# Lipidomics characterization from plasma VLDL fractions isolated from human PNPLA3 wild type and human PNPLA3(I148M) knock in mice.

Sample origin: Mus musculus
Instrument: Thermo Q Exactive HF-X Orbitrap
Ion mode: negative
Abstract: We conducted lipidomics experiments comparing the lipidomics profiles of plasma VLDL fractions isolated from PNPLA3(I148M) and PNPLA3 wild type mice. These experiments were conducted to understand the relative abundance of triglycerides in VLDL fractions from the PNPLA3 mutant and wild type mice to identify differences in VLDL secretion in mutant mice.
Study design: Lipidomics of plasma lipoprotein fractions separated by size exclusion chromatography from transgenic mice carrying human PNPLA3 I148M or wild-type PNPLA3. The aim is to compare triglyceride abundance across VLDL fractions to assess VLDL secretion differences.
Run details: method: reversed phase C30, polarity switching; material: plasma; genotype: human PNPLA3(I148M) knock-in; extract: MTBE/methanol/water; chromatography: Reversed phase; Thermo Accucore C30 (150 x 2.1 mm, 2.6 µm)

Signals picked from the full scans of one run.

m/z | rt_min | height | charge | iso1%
225.897 | 0.06 | 2.1e5 | - | -
217.865 | 0.06 | 1.1e5 | - | -
844.951 | 0.18 | 4.9e4 | - | -
250.160 | 0.18 | 4.9e4 | - | -
215.868 | 0.21 | 1.8e5 | - | -
248.937 | 0.21 | 8.7e4 | - | -
209.926 | 0.21 | 6.2e4 | - | -
248.827 | 0.21 | 5.9e4 | - | -
257.940 | 0.21 | 5.7e4 | - | -
466.945 | 0.21 | 5.0e4 | - | -
550.945 | 0.24 | 5.4e4 | - | -
248.850 | 0.24 | 4.9e4 | - | -
508.894 | 0.24 | 4.9e4 | - | -
335.892 | 0.27 | 5.1e4 | - | -
224.961 | 0.30 | 8.7e4 | - | -
249.010 | 0.33 | 8.7e4 | - | -
394.891 | 0.35 | 6.4e4 | - | -
249.214 | 0.41 | 4.9e4 | - | -
346.885 | 0.42 | 5.6e4 | - | -
303.914 | 0.45 | 1.0e5 | - | -
392.820 | 0.47 | 5.9e4 | - | -
242.176 | 0.48 | 5.0e4 | - | -
248.829 | 0.51 | 5.8e4 | - | -
224.958 | 0.53 | 1.0e5 | - | -
346.860 | 0.53 | 5.8e4 | - | -
371.876 | 0.53 | 5.0e4 | - | -
212.882 | 0.54 | 1.7e5 | - | -
215.868 | 0.54 | 1.5e5 | - | -
222.898 | 0.54 | 7.7e4 | - | -
248.937 | 0.57 | 7.2e4 | - | -
260.916 | 0.57 | 6.2e4 | - | -
844.948 | 0.57 | 4.9e4 | - | -
329.108 | 0.59 | 8.4e4 | - | -
249.002 | 0.60 | 1.6e5 | - | -
349.873 | 0.60 | 4.9e4 | - | -
236.930 | 0.65 | 1.4e5 | - | -
346.885 | 0.65 | 5.4e4 | - | -
466.945 | 0.69 | 5.7e4 | - | -
550.945 | 0.69 | 5.6e4 | - | -
325.184 | 0.71 | 5.8e4 | - | -
248.906 | 0.72 | 1.6e5 | - | -
369.878 | 0.74 | 1.0e5 | - | -
257.940 | 0.74 | 6.1e4 | - | -
245.989 | 0.74 | 5.1e4 | - | -
224.803 | 0.75 | 5.9e4 | - | -
213.056 | 0.78 | 5.2e4 | - | -
224.954 | 0.80 | 8.6e4 | - | -
608.846 | 0.80 | 7.1e4 | - | -
339.905 | 0.81 | 9.7e4 | - | -
247.795 | 0.81 | 5.3e4 | - | -
378.919 | 0.83 | 9.0e4 | - | -
331.973 | 0.83 | 6.9e4 | - | -
249.041 | 0.84 | 1.7e5 | - | -
378.933 | 0.84 | 1.1e5 | - | -
604.852 | 0.86 | 7.3e4 | - | -
588.900 | 0.86 | 6.7e4 | - | -
357.905 | 0.88 | 6.0e4 | - | -
424.889 | 0.91 | 8.0e4 | - | -
348.858 | 0.91 | 6.7e4 | - | -
538.927 | 0.91 | 5.3e4 | - | -
562.875 | 0.92 | 1.7e5 | - | -
622.862 | 0.92 | 6.6e4 | - | -
380.931 | 0.92 | 5.7e4 | - | -
235.919 | 0.92 | 5.4e4 | - | -
409.108 | 0.95 | 9.1e4 | - | -
301.524 | 0.97 | 5.3e4 | - | -
224.952 | 0.98 | 1.6e5 | - | -
262.989 | 0.98 | 5.9e4 | - | -
231.917 | 1.00 | 2.0e5 | - | -
268.801 | 1.00 | 1.5e5 | - | -
283.856 | 1.00 | 1.5e5 | - | -
210.834 | 1.00 | 1.1e5 | - | -
228.903 | 1.00 | 1.0e5 | - | -
288.859 | 1.00 | 7.9e4 | - | -
307.898 | 1.01 | 1.8e5 | - | -
316.961 | 1.01 | 1.8e5 | - | -
349.945 | 1.01 | 1.7e5 | - | -
269.844 | 1.01 | 1.7e5 | - | -
225.897 | 1.01 | 1.7e5 | - | -
213.873 | 1.01 | 1.7e5 | - | -
351.942 | 1.01 | 1.2e5 | - | -
218.965 | 1.01 | 9.6e4 | - | -
308.916 | 1.01 | 9.2e4 | - | -
230.900 | 1.01 | 7.8e4 | - | -
363.926 | 1.01 | 5.1e4 | - | -
460.911 | 1.03 | 1.4e5 | - | -
325.184 | 1.03 | 6.9e4 | - | -
462.907 | 1.03 | 6.3e4 | - | -
222.878 | 1.03 | 6.1e4 | - | -
303.914 | 1.03 | 5.3e4 | - | -
494.871 | 1.04 | 1.9e5 | - | -
496.869 | 1.04 | 1.4e5 | - | -
492.874 | 1.04 | 1.3e5 | - | -
508.888 | 1.04 | 1.2e5 | - | -
260.916 | 1.04 | 6.6e4 | - | -
364.878 | 1.04 | 6.1e4 | - | -
298.943 | 1.06 | 1.4e5 | - | -
298.130 | 1.06 | 6.7e4 | - | -
546.843 | 1.06 | 5.9e4 | - | -
241.144 | 1.07 | 1.4e5 | - | -
